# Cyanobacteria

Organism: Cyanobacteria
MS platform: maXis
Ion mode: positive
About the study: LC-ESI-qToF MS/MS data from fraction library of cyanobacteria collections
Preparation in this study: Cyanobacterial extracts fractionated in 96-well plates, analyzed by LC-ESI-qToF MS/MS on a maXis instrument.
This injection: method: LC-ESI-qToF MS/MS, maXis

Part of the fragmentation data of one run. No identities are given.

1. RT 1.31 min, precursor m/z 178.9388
97.9915  0.14 | 98.9930  0.09 | 101.0028  1.00 | 102.0042  0.10 | 102.9976  0.07 | 106.9965  0.06 |
107.9970  0.05 | 110.0094  0.05 | 116.0039  0.13 | 117.0047  0.08 | 134.9545  0.06 | 137.0008  0.09 |
140.0119  0.10 | 162.9687  0.10

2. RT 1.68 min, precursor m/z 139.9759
79.9496  0.06 | 90.9793  0.05 | 97.9940  0.30 | 98.9903  0.05 | 99.9880  0.06 | 100.9923  0.07 |
106.9992  1.00 | 107.1125  0.05 | 107.9968  0.05 | 116.0049  0.74 | 117.0034  0.14 | 118.0001  0.08 |
118.9983  0.06 | 121.0089  0.06

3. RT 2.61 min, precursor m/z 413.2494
162.9808  0.58 | 260.9051  0.62 | 296.8979  0.58 | 311.0468  0.69 | 333.1528  0.76 | 334.9788  0.55 |
335.2156  0.64 | 336.2855  0.70 | 352.0071  0.56 | 352.2902  1.00 | 354.3035  0.58 | 371.1121  0.64 |
391.0562  0.60 | 411.1703  0.55

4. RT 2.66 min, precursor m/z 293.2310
134.9816  0.12 | 140.1047  0.14 | 142.1213  0.14 | 149.0262  0.16 | 160.1338  1.00 | 161.1371  0.22 |
162.1439  0.13 | 215.9799  0.14 | 219.2239  0.15 | 254.0806  0.14 | 263.9969  0.13 | 272.9610  0.12 |
273.2157  0.36 | 291.1529  0.15

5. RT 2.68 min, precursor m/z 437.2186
107.9691  0.75 | 150.0928  0.72 | 245.9309  0.70 | 270.0164  0.75 | 312.1640  0.73 | 329.9928  1.00 |
340.0353  0.83 | 358.0068  0.80 | 364.9424  0.88 | 386.1093  0.70 | 392.0369  0.75 | 433.2311  0.81 |
434.2881  0.97 | 435.2259  0.80

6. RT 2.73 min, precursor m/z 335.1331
49.0139  0.63 | 197.9736  0.72 | 219.1326  0.61 | 233.0550  0.55 | 258.9382  0.51 | 269.2189  0.77 |
275.1291  0.86 | 291.1172  0.73 | 317.1398  0.55 | 320.1256  0.57 | 333.1212  0.67 | 333.1539  0.73 |
333.2041  1.00 | 333.3235  0.55

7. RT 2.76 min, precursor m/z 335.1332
179.1803  0.41 | 179.9686  0.56 | 196.9593  0.35 | 228.0205  0.37 | 250.0171  0.35 | 257.9807  0.53 |
275.1262  0.46 | 276.1205  0.45 | 277.1425  0.36 | 315.1136  0.37 | 319.0885  0.35 | 333.1274  1.00 |
333.2029  0.42 | 333.2748  0.54

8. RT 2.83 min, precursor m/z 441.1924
117.0703  0.37 | 161.0538  0.30 | 207.0674  0.51 | 209.0791  0.85 | 221.1130  0.36 | 261.1093  0.33 |
293.1284  0.35 | 307.1124  0.50 | 309.1314  0.50 | 361.1730  0.34 | 393.1862  0.60 | 407.1960  0.32 |
425.1363  0.31 | 439.1944  1.00

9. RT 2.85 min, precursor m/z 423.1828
161.0587  0.40 | 191.0708  0.55 | 193.0812  0.43 | 209.0769  0.39 | 245.1148  0.59 | 246.1190  0.34 |
259.1310  0.43 | 262.1473  0.35 | 289.1057  0.53 | 291.1206  1.00 | 293.1386  0.60 | 309.1311  0.49 |
391.1767  0.54 | 392.2162  0.45

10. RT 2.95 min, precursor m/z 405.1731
143.0909  0.32 | 153.0574  0.25 | 175.0729  0.37 | 179.1058  0.34 | 245.1140  0.34 | 275.1230  0.51 |
289.1073  0.23 | 291.1140  0.23 | 299.1688  0.32 | 327.1597  0.23 | 375.1756  0.80 | 387.1771  0.32 |
388.1797  0.25 | 403.1721  1.00

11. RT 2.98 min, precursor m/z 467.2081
161.0557  0.20 | 193.0844  0.11 | 221.1137  0.15 | 235.0945  0.75 | 236.0987  0.17 | 263.1254  0.12 |
293.1358  0.22 | 335.1484  1.00 | 336.1494  0.16 | 337.1625  0.14 | 433.2184  0.24 | 434.2240  0.12 |
435.1989  0.24 | 465.2077  0.35

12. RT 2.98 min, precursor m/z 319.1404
105.0708  0.53 | 143.0869  0.50 | 162.9733  0.55 | 170.1100  0.58 | 180.9840  0.52 | 185.1297  0.49 |
189.0906  1.00 | 201.0950  0.55 | 209.1295  0.51 | 219.0667  0.91 | 240.9879  0.71 | 299.2081  0.56 |
317.1793  0.55 | 317.2047  0.71

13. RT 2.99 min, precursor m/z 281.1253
119.0835  0.61 | 128.0642  0.72 | 130.0697  0.87 | 142.0738  0.75 | 144.0868  0.74 | 152.1232  0.69 |
159.0807  0.72 | 159.1215  0.67 | 161.0982  0.93 | 173.1291  0.54 | 193.0879  0.74 | 223.0951  1.00 |
263.1279  0.64 | 279.1156  0.90

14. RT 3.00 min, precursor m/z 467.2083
161.0571  0.18 | 175.0741  0.11 | 193.0829  0.10 | 235.0946  0.96 | 236.0987  0.18 | 293.1382  0.20 |
331.1863  0.13 | 335.1481  1.00 | 336.1496  0.20 | 337.1625  0.13 | 391.2131  0.11 | 433.2204  0.27 |
435.1995  0.27 | 465.2099  0.19

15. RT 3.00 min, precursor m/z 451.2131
189.0880  0.32 | 205.1198  0.31 | 235.0915  1.00 | 238.1072  0.28 | 245.1096  0.30 | 259.1255  0.37 |
261.1076  0.32 | 318.1289  0.30 | 319.1497  0.35 | 413.2741  0.28 | 416.2046  0.27 | 417.1915  0.30 |
417.2292  0.39 | 449.2107  0.67

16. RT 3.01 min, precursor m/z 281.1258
107.0467  0.75 | 133.1007  0.67 | 161.0974  0.73 | 162.0952  0.58 | 173.1318  1.00 | 187.1101  0.72 |
189.0927  0.97 | 201.1315  0.85 | 207.0998  0.74 | 215.1080  0.67 | 219.1410  0.62 | 223.0954  0.78 |
279.1176  0.57 | 279.1864  0.58

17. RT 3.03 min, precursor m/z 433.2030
133.0716  0.46 | 143.0838  0.82 | 192.1047  0.54 | 201.0894  0.47 | 235.0931  0.65 | 239.0570  0.50 |
259.1306  1.00 | 299.0999  0.45 | 317.1364  0.55 | 385.1593  0.45 | 401.1957  0.70 | 415.2105  0.78 |
430.1984  0.64 | 431.2054  0.78

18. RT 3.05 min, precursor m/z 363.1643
131.0862  0.51 | 145.0987  0.32 | 154.0748  0.41 | 163.0746  0.49 | 171.1133  0.43 | 205.0826  0.36 |
253.1625  0.37 | 277.1392  0.35 | 303.1537  1.00 | 319.1514  0.42 | 343.1761  0.36 | 344.1575  0.33 |
361.1689  0.33 | 361.2232  0.33

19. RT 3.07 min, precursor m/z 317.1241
151.0750  0.17 | 162.9701  0.30 | 171.1144  0.22 | 176.0506  0.18 | 180.9851  0.23 | 189.1262  0.22 |
215.0595  0.27 | 236.1396  0.20 | 240.9881  0.24 | 257.1606  0.19 | 279.0178  0.25 | 299.1948  0.19 |
315.1937  0.21 | 315.2254  1.00

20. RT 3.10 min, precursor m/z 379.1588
135.0834  0.15 | 163.0720  0.52 | 164.0776  0.14 | 233.0792  0.14 | 249.1062  0.28 | 277.1041  1.00 |
278.1084  0.15 | 279.1178  0.44 | 303.1542  0.36 | 319.1489  0.12 | 345.1649  0.13 | 349.1596  0.16 |
361.1585  0.16 | 377.1555  0.13

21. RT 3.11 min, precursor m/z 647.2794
163.0738  0.26 | 219.0706  0.04 | 233.0792  0.15 | 235.0918  0.07 | 247.0942  0.03 | 257.1191  0.03 |
291.1205  0.04 | 303.1197  0.05 | 317.1342  0.06 | 318.1428  0.04 | 333.1134  0.04 | 335.1471  1.00 |
336.1493  0.16 | 337.1623  0.16

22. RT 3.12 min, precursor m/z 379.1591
163.0726  0.31 | 217.0878  0.10 | 222.0867  0.26 | 235.0959  0.09 | 251.0923  0.09 | 277.1049  1.00 |
278.1071  0.17 | 279.1208  0.18 | 303.1559  0.42 | 304.1612  0.13 | 319.1494  0.10 | 347.1484  0.14 |
361.1625  0.13 | 377.1575  0.11

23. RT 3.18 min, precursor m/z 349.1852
119.0836  0.89 | 125.0975  0.47 | 141.0533  0.51 | 143.0862  0.65 | 145.0990  0.62 | 221.1266  0.48 |
253.1313  0.45 | 269.1699  0.47 | 270.0715  0.82 | 331.1904  0.56 | 343.0806  0.52 | 346.9695  0.44 |
347.1466  1.00 | 347.1844  0.60

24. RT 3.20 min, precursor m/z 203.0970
119.0857  0.55 | 123.0425  0.60 | 130.0674  0.55 | 131.0635  0.55 | 132.0428  0.60 | 138.0510  0.56 |
146.0604  1.00 | 149.0509  0.56 | 154.0735  0.54 | 162.1053  0.57 | 168.0656  0.58 | 174.0555  0.69 |
185.1297  0.62 | 187.1258  0.55

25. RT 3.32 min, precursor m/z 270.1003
96.9966  0.69 | 129.0661  0.56 | 146.1061  0.63 | 183.0719  0.63 | 191.1045  0.56 | 193.1210  0.55 |
194.1678  0.61 | 195.1375  0.69 | 199.1158  0.55 | 201.0760  0.54 | 208.1204  0.66 | 225.1177  0.61 |
230.1230  1.00 | 247.1148  0.75

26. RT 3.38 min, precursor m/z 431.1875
95.0503  0.46 | 135.1157  0.45 | 147.1159  0.47 | 177.0025  0.51 | 195.1008  0.47 | 203.1492  0.46 |
206.0956  0.48 | 217.0486  0.49 | 222.0973  0.50 | 233.0770  1.00 | 260.1471  0.61 | 303.1574  0.88 |
374.2660  0.61 | 429.1894  0.84

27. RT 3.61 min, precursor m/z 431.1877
150.1050  0.47 | 219.1011  0.55 | 258.1190  0.59 | 261.1044  0.45 | 273.1459  0.49 | 301.1435  0.81 |
315.1557  0.65 | 316.1279  0.48 | 317.1407  0.81 | 318.1320  0.51 | 329.1765  0.70 | 387.1751  0.90 |
413.1925  0.40 | 429.1892  1.00

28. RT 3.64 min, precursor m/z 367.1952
152.0791  0.15 | 193.0789  0.14 | 195.1008  0.15 | 205.1186  0.16 | 207.0985  1.00 | 208.1017  0.19 |
221.1144  0.29 | 223.0951  0.16 | 233.1177  0.21 | 265.1420  0.23 | 289.1764  0.19 | 333.2042  0.60 |
334.2078  0.15 | 365.1954  0.20

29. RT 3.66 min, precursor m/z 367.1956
135.0785  0.10 | 151.0731  0.12 | 205.1203  0.11 | 207.0981  1.00 | 208.1006  0.12 | 221.1146  0.17 |
233.1118  0.10 | 265.1383  0.11 | 279.1201  0.18 | 291.1614  0.10 | 306.2150  0.11 | 317.2096  0.19 |
333.2023  0.43 | 334.2071  0.24

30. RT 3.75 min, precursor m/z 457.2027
159.1165  0.07 | 176.0823  0.07 | 199.1441  0.06 | 217.0838  0.07 | 223.1395  0.06 | 233.0791  0.07 |
239.1613  1.00 | 240.1635  0.17 | 249.9040  0.07 | 345.1663  0.06 | 370.1730  0.07 | 399.1978  0.06 |
439.2132  0.09 | 454.2747  0.07

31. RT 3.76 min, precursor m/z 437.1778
131.0499  0.49 | 183.1179  0.47 | 189.1126  0.48 | 233.0458  0.44 | 241.1973  0.45 | 269.1960  0.46 |
291.1816  0.51 | 303.1509  0.60 | 304.1150  0.45 | 328.1297  0.48 | 377.2289  0.61 | 435.1946  0.57 |
435.2341  1.00 | 435.2761  0.51

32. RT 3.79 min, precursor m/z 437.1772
91.0496  0.65 | 95.0444  0.65 | 160.0864  0.68 | 163.1050  0.74 | 215.1030  0.63 | 247.1710  0.63 |
255.0995  0.63 | 276.1361  0.65 | 303.0985  0.65 | 317.1800  0.70 | 366.1212  0.68 | 402.1940  0.70 |
430.3437  0.65 | 435.2281  1.00

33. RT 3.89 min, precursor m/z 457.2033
144.0973  0.07 | 173.0480  0.07 | 173.0978  0.07 | 175.1145  0.07 | 208.1293  0.06 | 223.0980  0.06 |
239.1620  1.00 | 239.1963  0.07 | 240.1649  0.10 | 241.1572  0.10 | 242.1750  0.06 | 321.1340  0.06 |
345.1743  0.10 | 443.2799  0.07

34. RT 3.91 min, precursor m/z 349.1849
181.0834  0.45 | 207.0996  0.75 | 221.1168  0.41 | 235.1326  0.48 | 247.1326  0.64 | 248.1423  0.41 |
261.1108  0.58 | 261.1588  0.41 | 262.1555  0.93 | 263.1223  0.35 | 303.1550  0.98 | 331.1920  0.53 |
332.1960  0.50 | 347.1796  1.00

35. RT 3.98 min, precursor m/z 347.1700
151.1086  0.24 | 156.0908  0.25 | 163.0949  0.25 | 177.0978  0.24 | 200.1196  0.27 | 207.0965  0.26 |
225.1262  0.24 | 233.2917  0.24 | 253.0377  0.27 | 282.1746  0.46 | 301.1369  0.26 | 327.2036  0.23 |
345.1650  1.00 | 345.2383  0.99

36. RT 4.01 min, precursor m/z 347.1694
105.0689  0.32 | 107.0097  0.25 | 119.0851  0.31 | 175.1647  0.27 | 187.0820  0.28 | 189.0891  0.24 |
207.0972  0.42 | 213.1290  0.24 | 287.1643  1.00 | 301.1366  0.53 | 302.1449  0.24 | 308.1160  0.24 |
345.1609  0.30 | 345.2394  0.87

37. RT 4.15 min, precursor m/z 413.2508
175.0739  0.60 | 269.1230  0.97 | 285.1456  0.60 | 289.1086  1.00 | 301.1393  0.69 | 302.1483  0.85 |
313.1466  0.84 | 317.1426  0.71 | 331.1487  0.95 | 342.2443  0.62 | 352.2810  0.77 | 369.1587  0.59 |
411.1810  0.74 | 411.2260  0.81

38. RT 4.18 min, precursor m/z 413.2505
131.0842  0.77 | 134.0677  0.77 | 173.0168  0.53 | 177.0514  0.93 | 185.1327  0.58 | 251.0856  0.54 |
257.1131  0.56 | 281.1432  0.53 | 285.1517  0.52 | 301.1421  0.75 | 321.7160  0.68 | 329.1343  0.77 |
331.1871  0.72 | 352.2857  1.00

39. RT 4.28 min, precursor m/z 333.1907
97.9477  0.71 | 157.1046  0.98 | 161.1363  0.52 | 206.1329  0.51 | 217.1250  0.66 | 233.1613  0.55 |
241.1263  0.56 | 249.1980  0.52 | 271.9459  0.54 | 285.1469  1.00 | 315.1929  0.64 | 331.0890  0.83 |
331.2098  0.96 | 331.2636  0.99

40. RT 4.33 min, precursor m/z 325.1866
107.9692  0.54 | 111.1168  0.51 | 125.1355  0.51 | 127.0428  0.51 | 130.0813  0.55 | 177.1591  0.51 |
199.1078  0.50 | 231.1572  0.51 | 249.0431  0.61 | 267.2148  0.55 | 285.2796  0.74 | 286.2817  0.94 |
302.0504  0.53 | 323.1828  1.00

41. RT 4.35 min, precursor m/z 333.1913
145.0691  0.36 | 169.0995  0.42 | 171.0279  0.32 | 180.9861  0.33 | 183.1128  0.31 | 248.1426  0.33 |
275.1952  0.47 | 279.1812  0.32 | 285.1417  0.47 | 301.2278  0.32 | 317.1667  0.32 | 330.3837  0.33 |
331.1834  0.82 | 331.2595  1.00

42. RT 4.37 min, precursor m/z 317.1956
133.0672  0.08 | 154.0812  0.09 | 188.1316  0.09 | 201.1264  0.09 | 218.0882  0.08 | 241.1946  0.12 |
256.1439  0.08 | 273.1805  0.11 | 279.1812  0.09 | 301.2140  0.12 | 315.1497  0.08 | 315.1914  0.16 |
315.2261  1.00 | 315.3405  0.09

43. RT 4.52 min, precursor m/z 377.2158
235.1306  1.00 | 236.1329  0.14 | 290.1855  0.46 | 291.1882  0.13 | 307.1870  0.03 | 322.1733  0.03 |
359.2196  0.05 | 360.2254  0.04 | 375.2210  0.05

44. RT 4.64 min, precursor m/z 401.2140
165.0872  0.33 | 220.1093  0.40 | 248.1379  0.35 | 269.0655  0.34 | 270.1955  0.41 | 313.1820  0.33 |
314.1840  0.52 | 315.1508  0.48 | 315.1848  0.51 | 316.1520  0.36 | 331.1844  1.00 | 355.1827  0.48 |
383.2257  0.37 | 399.2119  0.91

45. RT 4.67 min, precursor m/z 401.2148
179.0667  0.24 | 207.1001  0.23 | 219.1001  0.46 | 220.1048  0.43 | 229.1195  0.48 | 230.1244  0.28 |
232.1444  0.23 | 270.1566  0.31 | 314.1837  1.00 | 315.1829  0.40 | 355.1835  0.40 | 383.2166  0.29 |
399.2137  0.91 | 399.2694  0.26

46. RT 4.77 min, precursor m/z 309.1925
121.0649  0.17 | 149.0935  0.38 | 161.1382  0.13 | 165.0563  0.13 | 194.1681  0.15 | 235.1316  0.86 |
249.1451  1.00 | 263.1588  0.18 | 263.2381  0.23 | 291.1958  0.15 | 293.2114  0.30 | 294.2167  0.28 |
307.1620  0.46 | 307.2188  0.16

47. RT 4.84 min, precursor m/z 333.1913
195.0999  0.03 | 205.1190  0.07 | 206.1271  0.03 | 207.0997  0.10 | 246.1596  1.00 | 247.1620  0.09 |
278.1472  0.05 | 287.1628  0.09

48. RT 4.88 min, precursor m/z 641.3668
121.0287  0.11 | 206.1253  0.11 | 207.0995  0.26 | 223.0683  0.11 | 287.1629  0.29 | 288.1624  0.11 |
315.1943  0.19 | 333.2034  1.00 | 334.2080  0.24 | 335.2009  0.17 | 349.1670  0.10 | 355.1869  0.10 |
357.1523  0.12 | 383.1505  0.10

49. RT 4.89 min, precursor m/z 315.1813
123.0823  0.65 | 147.0773  0.49 | 151.0818  0.43 | 171.1265  0.56 | 181.0983  0.60 | 219.1502  0.59 |
237.1684  0.74 | 239.1617  0.47 | 249.1339  0.43 | 277.1361  0.43 | 299.2015  0.53 | 312.2095  0.50 |
313.1710  0.76 | 313.2107  1.00

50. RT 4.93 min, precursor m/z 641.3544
133.0631  0.04 | 206.1262  0.05 | 207.0993  0.17 | 229.0812  0.05 | 247.1282  0.08 | 287.1633  0.19 |
288.1660  0.04 | 315.1933  0.14 | 316.1930  0.04 | 331.1589  0.04 | 333.2040  1.00 | 334.2065  0.27 |
335.2133  0.03 | 349.1725  0.06

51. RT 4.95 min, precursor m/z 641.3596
206.1285  0.12 | 207.0974  0.29 | 208.1021  0.08 | 247.1292  0.15 | 286.1545  0.05 | 287.1614  0.13 |
288.1611  0.06 | 315.1908  0.21 | 316.1988  0.05 | 331.1870  0.05 | 332.1832  0.05 | 333.2041  1.00 |
334.2074  0.24 | 349.1671  0.05

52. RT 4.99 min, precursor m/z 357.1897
190.0947  0.09 | 229.1205  0.58 | 230.1276  0.12 | 233.1164  0.07 | 269.1541  0.12 | 270.1599  1.00 |
271.1630  0.17 | 287.1603  0.09 | 311.1614  0.29 | 312.1651  0.09 | 339.1943  0.07 | 340.1931  0.07 |
355.1859  0.21 | 355.2370  0.08

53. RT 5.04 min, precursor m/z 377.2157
189.0870  0.19 | 194.1251  0.23 | 235.1308  0.47 | 288.1728  0.27 | 291.1579  0.26 | 305.1118  0.24 |
331.1866  1.00 | 332.1872  0.22 | 333.1433  0.25 | 341.2107  0.18 | 359.2193  0.26 | 360.2223  0.18 |
361.1768  0.36 | 375.2157  0.53

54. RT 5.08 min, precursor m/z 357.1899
101.0684  0.09 | 134.0698  0.11 | 151.1112  0.11 | 185.1366  0.11 | 198.1007  0.10 | 199.1115  0.10 |
259.1288  0.15 | 269.1549  0.09 | 299.2003  0.08 | 311.1621  1.00 | 312.1652  0.41 | 339.1914  0.21 |
341.0377  0.09 | 355.1564  0.11

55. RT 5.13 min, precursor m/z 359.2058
59.8947  0.37 | 159.1158  0.57 | 193.1303  0.40 | 227.1171  0.40 | 230.1244  0.96 | 259.1274  0.48 |
279.1728  0.54 | 295.1652  0.45 | 297.1882  0.69 | 311.1642  1.00 | 327.2292  0.48 | 339.1676  0.69 |
357.2026  0.96 | 357.2625  0.58

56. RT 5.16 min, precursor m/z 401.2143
173.0991  0.28 | 179.0625  0.22 | 219.0986  0.23 | 220.1074  0.26 | 227.1037  0.24 | 234.1231  0.70 |
269.1497  0.54 | 274.1525  0.57 | 303.1495  0.32 | 315.1570  1.00 | 316.1588  0.24 | 316.2012  0.48 |
355.1954  0.44 | 383.2186  0.46

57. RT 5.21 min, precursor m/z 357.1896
133.0621  0.17 | 145.0989  0.10 | 189.0880  0.32 | 190.0946  0.10 | 229.1206  0.10 | 230.1283  0.99 |
231.1309  0.20 | 247.1315  0.11 | 259.1312  0.25 | 271.1330  1.00 | 277.1796  0.12 | 339.1943  0.21 |
355.1696  0.13 | 355.2560  0.10

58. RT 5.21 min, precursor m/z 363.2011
109.0783  0.22 | 110.9780  0.20 | 122.1018  0.22 | 139.0702  0.21 | 199.1527  0.19 | 201.1235  0.21 |
203.1012  0.21 | 215.1123  0.25 | 252.1557  0.22 | 287.1412  0.21 | 287.2255  0.30 | 297.1789  0.20 |
315.1989  0.21 | 361.2334  1.00

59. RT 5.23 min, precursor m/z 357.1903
133.0606  0.15 | 150.0652  0.08 | 189.0899  0.26 | 230.1275  0.61 | 231.0991  0.09 | 247.1334  0.08 |
259.1311  0.09 | 270.1209  0.09 | 271.1311  1.00 | 272.1323  0.14 | 277.1836  0.14 | 339.1905  0.17 |
355.1639  0.09 | 355.2067  0.08

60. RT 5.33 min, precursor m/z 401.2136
179.0665  0.30 | 190.0951  0.18 | 218.1273  0.18 | 259.1320  0.25 | 260.1423  0.19 | 261.1412  0.18 |
267.1323  0.28 | 275.1267  0.33 | 303.1511  0.16 | 315.1551  0.51 | 357.2015  0.33 | 385.1739  0.17 |
385.2360  0.21 | 399.2137  1.00
